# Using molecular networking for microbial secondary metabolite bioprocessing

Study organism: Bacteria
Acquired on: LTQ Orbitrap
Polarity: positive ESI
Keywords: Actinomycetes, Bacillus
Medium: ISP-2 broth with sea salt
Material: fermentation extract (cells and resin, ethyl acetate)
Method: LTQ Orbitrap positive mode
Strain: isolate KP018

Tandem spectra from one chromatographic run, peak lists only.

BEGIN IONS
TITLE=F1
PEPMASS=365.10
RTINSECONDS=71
93.032 72
152.830 68
203.052 999
203.989 122
204.072 592
204.156 76
228.147 74
231.213 71
265.713 80
272.027 98
272.108 80
272.202 116
272.292 104
272.305 121
272.328 106
272.706 113
272.741 103
272.773 79
273.053 146
273.817 192
284.077 145
359.690 83
END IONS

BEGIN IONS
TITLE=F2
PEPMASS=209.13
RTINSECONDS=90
135.023 42
145.008 36
152.099 27
163.018 999
173.039 127
181.028 299
184.969 87
191.050 22
191.143 24
203.991 25
204.044 58
204.074 113
204.158 23
END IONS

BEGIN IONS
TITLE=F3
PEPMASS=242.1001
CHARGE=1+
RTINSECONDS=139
112.037 143
153.052 419
171.063 46
194.079 31
204.076 107
224.089 999
224.128 125
225.093 28
225.123 38
END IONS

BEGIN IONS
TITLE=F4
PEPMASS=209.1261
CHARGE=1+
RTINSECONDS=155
74.998 55
99.940 50
121.970 48
131.879 45
134.089 56
135.117 77
152.099 124
153.091 65
163.018 265
177.127 76
181.097 385
181.134 73
184.969 999
190.086 67
191.091 143
191.143 92
191.179 56
203.990 97
204.074 471
204.160 73
205.098 48
209.126 95
END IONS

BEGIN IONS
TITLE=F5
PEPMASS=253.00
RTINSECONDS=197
70.043 32
79.047 27
87.061 26
98.984 999
103.960 30
112.139 37
124.957 30
134.077 29
136.006 31
173.972 30
174.992 703
175.996 58
176.989 569
186.118 27
186.957 31
203.988 55
204.073 295
204.158 62
243.041 31
END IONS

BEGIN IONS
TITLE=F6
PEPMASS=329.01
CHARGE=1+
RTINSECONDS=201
98.984 127
174.992 307
176.989 165
204.077 74
251.000 534
252.003 63
252.997 999
273.818 23
END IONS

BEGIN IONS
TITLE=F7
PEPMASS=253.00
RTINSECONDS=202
62.947 26
85.932 27
98.984 999
105.922 31
147.150 26
170.062 33
170.869 29
174.992 658
175.996 39
176.989 588
177.138 31
179.135 27
183.122 29
204.075 275
204.159 62
214.870 29
214.875 26
245.870 33
END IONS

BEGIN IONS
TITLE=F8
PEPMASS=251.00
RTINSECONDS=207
98.984 801
174.992 999
182.206 20
186.949 20
193.002 28
203.992 25
204.076 178
END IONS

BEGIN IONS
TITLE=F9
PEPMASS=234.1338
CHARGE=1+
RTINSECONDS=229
86.060 21
104.071 54
188.128 60
198.112 133
216.123 999
217.107 115
END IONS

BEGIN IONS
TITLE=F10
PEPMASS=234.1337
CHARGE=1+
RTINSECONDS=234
86.060 22
104.071 49
188.128 61
198.112 153
204.079 20
216.123 999
217.107 132
END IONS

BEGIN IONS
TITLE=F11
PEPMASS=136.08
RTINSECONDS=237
57.990 42
68.954 41
78.969 40
79.989 49
91.054 69
102.094 46
108.945 39
119.049 999
125.107 43
END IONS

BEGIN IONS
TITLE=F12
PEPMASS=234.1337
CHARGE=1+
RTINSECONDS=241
104.071 46
188.128 58
198.112 184
204.077 46
216.123 999
217.107 326
END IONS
